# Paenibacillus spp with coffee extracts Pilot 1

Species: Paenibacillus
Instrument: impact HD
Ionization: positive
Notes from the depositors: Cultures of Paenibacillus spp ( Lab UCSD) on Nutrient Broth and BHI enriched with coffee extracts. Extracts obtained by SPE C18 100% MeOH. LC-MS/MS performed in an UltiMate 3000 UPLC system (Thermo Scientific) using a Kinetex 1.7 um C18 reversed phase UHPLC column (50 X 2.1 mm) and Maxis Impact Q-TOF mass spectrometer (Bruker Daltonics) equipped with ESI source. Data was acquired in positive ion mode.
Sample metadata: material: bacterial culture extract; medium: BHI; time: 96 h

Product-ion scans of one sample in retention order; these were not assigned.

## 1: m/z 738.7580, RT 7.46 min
104.9551 5
186.9669 3
196.9664 2
254.9607 3
268.9832 2
351.2147 3
371.7287 2
409.2607 3
409.7623 3
438.2872 3
477.1942 3
496.3178 3
505.3296 3
519.2532 10
525.3471 2
532.0215 2
570.7149 3
583.3898 3
587.5446 6
735.2547 3
735.4962 3
738.7578 100

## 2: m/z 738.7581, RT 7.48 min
104.9552 5
186.9697 6
228.9598 4
254.9687 3
266.8772 4
268.9810 4
302.1926 3
409.2565 3
415.9311 3
435.2829 3
496.3260 5
519.2538 7
525.3441 4
532.3508 3
554.3680 7
583.3974 4
587.5500 9
588.5423 3
612.4105 4
641.4347 3
699.4809 3
738.7582 100

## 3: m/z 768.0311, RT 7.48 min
496.3275 7
519.2651 11
670.4581 10
685.4356 92
686.4393 42
687.4482 10
738.5104 6
738.7654 8
753.0128 39
753.2693 65
753.5191 77
753.7720 36
754.0189 11
754.2747 9
764.0286 6
764.2745 30
764.5262 58
764.7778 47
765.0299 27
765.2765 12
765.5375 10
768.0298 100

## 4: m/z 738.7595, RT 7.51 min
172.9520 4
184.8637 7
186.9703 9
215.1223 3
228.9615 4
244.9357 3
248.1481 3
266.8751 3
268.9805 3
380.2409 6
467.8000 4
496.3214 4
519.2556 5
520.2620 3
554.3730 6
583.8936 4
587.5477 11
588.5687 3
670.4692 4
685.4390 4
699.4916 4
738.7584 100

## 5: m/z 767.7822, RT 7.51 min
102.0887 5
186.9753 5
268.9803 8
473.9785 5
519.2571 14
685.4407 53
686.4399 33
687.4412 7
753.0211 17
753.2677 33
753.5212 28
753.7719 22
754.0281 13
754.2787 5
764.0274 14
764.2755 51
764.5264 52
764.7815 28
765.0211 13
765.2869 9
765.5302 8
767.7803 100

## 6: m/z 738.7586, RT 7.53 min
104.9570 7
184.8643 4
186.0975 3
186.9706 6
214.9465 3
228.9621 6
254.9655 3
268.9818 5
415.9331 4
473.9821 3
496.3170 4
519.2554 8
520.2645 4
525.8585 3
587.5477 5
612.4069 5
641.4288 3
641.9268 4
699.4831 3
724.0046 3
736.2900 3
738.7597 100

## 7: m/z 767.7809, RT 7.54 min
102.0905 9
519.2617 10
520.2625 7
612.4075 5
685.4384 60
686.4420 34
687.4442 10
738.7575 8
753.0192 26
753.2660 47
753.5229 39
753.7751 17
754.0197 8
764.0225 16
764.2763 63
764.5260 54
764.7751 44
765.0293 20
765.2800 15
765.5345 5
765.7230 5
767.7823 100

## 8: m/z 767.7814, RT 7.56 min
102.0908 8
186.9699 5
519.2603 9
685.4394 67
686.4423 28
687.4459 7
724.2438 5
753.0165 26
753.2689 42
753.5214 47
753.7773 29
754.0205 10
754.2845 5
764.0262 17
764.2767 42
764.5276 62
764.7788 36
765.0264 22
765.2756 8
765.4193 4
765.5258 9
767.7785 100

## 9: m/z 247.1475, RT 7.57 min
104.9556 3
107.0261 6
124.0534 100
125.0540 3
148.0562 46
149.0591 5
165.0855 12
166.9803 3
184.8616 5

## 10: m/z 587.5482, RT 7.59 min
104.9562 4
107.9297 1
166.9807 1
175.0086 1
176.0397 1
184.8640 4
186.9721 3
254.9632 1
323.1469 1
329.8995 1
519.2608 10
520.2620 3
585.4688 1
585.5371 2
587.5484 100

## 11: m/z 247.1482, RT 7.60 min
83.0191 4
107.0233 11
124.0530 100
125.0566 5
148.0557 37
165.0872 9
166.9802 3
184.8618 4
189.0869 3
206.1135 4

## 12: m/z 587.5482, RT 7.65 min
104.9566 3
162.0203 1
176.0388 2
184.8648 4
186.9685 5
226.8561 1
266.8712 1
268.9846 1
519.2579 13
520.2611 4
521.2615 1
585.5282 2
587.5469 100

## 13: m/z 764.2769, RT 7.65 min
102.0904 16
172.9518 9
186.9693 10
254.9635 6
268.9807 6
409.2536 7
435.2779 7
438.2818 9
473.9774 9
497.2829 7
519.2520 17
612.4122 6
685.4380 100
686.4393 48
728.5060 8
753.0204 22
753.2684 19
753.5264 7
753.7781 10
761.4379 8
762.4374 7
764.2752 55

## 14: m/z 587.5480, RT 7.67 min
90.9363 1
104.9554 3
132.9555 1
172.9516 3
175.0089 1
176.0387 1
184.8630 3
186.9689 6
189.0257 1
196.9680 2
209.9226 1
266.8734 1
268.9814 1
284.8038 1
323.1398 1
519.2569 16
520.2629 4
521.2613 1
585.4725 1
585.5253 2
587.5479 100

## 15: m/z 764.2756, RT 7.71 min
117.0563 7
186.9699 12
254.9646 7
268.9810 13
415.9309 7
435.2827 6
473.9736 6
496.3237 9
497.2778 12
519.2542 22
554.3732 6
583.3981 7
685.4359 100
686.4386 40
728.4926 7
753.0159 8
753.2744 21
753.5117 10
753.7726 8
761.4413 18
762.4263 8
764.2737 87

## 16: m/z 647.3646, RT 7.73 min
104.9564 2
166.9766 1
176.9848 1
184.8639 1
186.9713 2
209.9199 1
228.9627 2
254.9662 1
266.8751 1
268.9794 1
302.8337 1
366.8395 1
519.2701 1
608.4145 2
645.5435 1
647.3631 100

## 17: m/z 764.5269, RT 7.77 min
101.0337 9
102.0897 13
104.9551 8
186.9714 7
268.9793 9
409.2598 6
497.2697 15
498.2722 6
513.0094 7
519.2597 15
525.8499 6
670.9513 9
683.2693 6
685.4380 100
686.4388 46
687.4421 8
753.0173 15
753.2706 23
753.5254 15
761.4323 11
762.4421 10
764.5242 68

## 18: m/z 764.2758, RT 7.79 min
102.0895 15
176.0389 5
186.9701 10
228.9648 5
254.9642 11
268.9774 7
409.2584 5
438.2839 8
496.3282 8
497.2665 7
519.2542 8
525.3584 6
583.3824 8
685.4348 100
686.4354 28
753.0182 13
753.2677 17
753.5281 8
760.7653 6
761.4294 21
762.4530 5
764.2755 80

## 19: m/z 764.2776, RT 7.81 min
102.0906 10
186.9688 12
254.9652 6
268.9780 10
467.3004 7
493.3213 7
519.2578 16
520.2625 6
551.3638 7
554.3658 6
612.9064 6
683.2695 8
685.4376 100
686.4402 43
687.4362 7
699.4688 6
753.0220 22
753.2699 13
753.5147 6
761.4276 23
762.4418 19
764.2747 91

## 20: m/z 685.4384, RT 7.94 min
104.9560 1
186.9689 1
519.2606 3
520.2615 1
685.4379 100

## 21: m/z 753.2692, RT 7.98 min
88.0728 2
254.9652 2
268.9813 2
380.2359 2
409.2620 2
415.9319 2
447.2892 2
473.9727 2
496.3252 2
519.2572 2
525.3539 1
554.3708 1
554.8700 2
670.4578 1
685.4367 11
686.4402 5
687.4429 2
738.5048 3
738.7602 5
739.0089 4
739.2593 2
753.2695 100

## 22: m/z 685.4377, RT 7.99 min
104.9553 1
186.9709 1
268.9778 1
519.2579 2
520.2618 1
685.4368 100

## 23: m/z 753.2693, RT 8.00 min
186.9707 2
254.9670 2
268.9826 1
435.2801 1
438.2788 3
467.3072 1
493.3225 2
496.3257 2
519.2526 3
525.3451 1
525.8475 2
554.3674 2
583.3857 2
641.9288 1
685.4344 11
686.4365 5
728.5053 2
738.5097 3
738.7561 4
739.0098 4
739.2592 2
753.2688 100

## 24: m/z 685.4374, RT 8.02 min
104.9542 1
184.8652 1
186.9692 1
268.9825 1
519.2601 2
520.2637 1
685.4368 100

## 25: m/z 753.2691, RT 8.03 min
254.9626 2
268.9803 2
380.2407 2
409.2544 2
415.9326 2
438.2900 2
496.3184 1
512.6811 1
519.2546 2
583.3897 2
587.5457 2
612.4097 1
670.4557 3
685.4375 9
686.4383 5
699.9808 2
738.5111 3
738.7565 5
739.0073 6
739.2572 3
739.5059 3
753.2687 100

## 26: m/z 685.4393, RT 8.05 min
104.9549 1
186.9714 1
254.9664 1
268.9796 1
519.2608 2
520.2638 1
685.4382 100

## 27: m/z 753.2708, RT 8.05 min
88.0719 2
186.9707 2
380.2351 2
409.2561 2
438.2804 2
467.3030 3
473.9761 2
496.3243 2
519.2599 3
583.3945 2
612.4108 2
612.9180 2
641.4371 2
670.4605 2
685.4387 8
686.4433 8
687.4432 2
738.5067 5
738.7600 4
739.0115 3
739.2645 2
753.2712 100

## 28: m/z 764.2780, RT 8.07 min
102.0905 17
104.9561 11
186.9708 12
228.9687 6
254.9645 9
268.9824 9
371.2361 6
438.2811 10
493.6551 8
519.2621 20
612.4129 8
641.9427 7
683.2726 7
685.4389 100
686.4424 54
699.9727 6
753.0170 23
753.2662 16
753.5148 16
760.7811 6
761.4492 8
764.2775 100

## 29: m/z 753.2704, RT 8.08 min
88.0712 2
268.9805 2
380.2340 2
409.2588 2
415.9308 2
438.2797 2
467.3045 2
474.3098 2
519.2558 3
525.3502 2
612.4141 2
641.4359 2
670.4540 2
685.4397 11
686.4426 5
699.4783 1
728.5049 2
738.5091 3
738.7557 4
739.0153 4
739.2631 2
753.2699 100

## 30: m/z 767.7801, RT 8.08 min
102.0895 3
104.9553 3
186.9688 5
519.2625 4
685.4367 55
686.4426 23
687.4443 6
753.0162 29
753.2695 49
753.5222 38
753.7716 33
754.0222 9
754.2703 4
764.0204 7
764.2728 34
764.5252 43
764.7786 34
765.0319 18
765.2849 8
765.5349 3
765.7162 5
767.7786 100
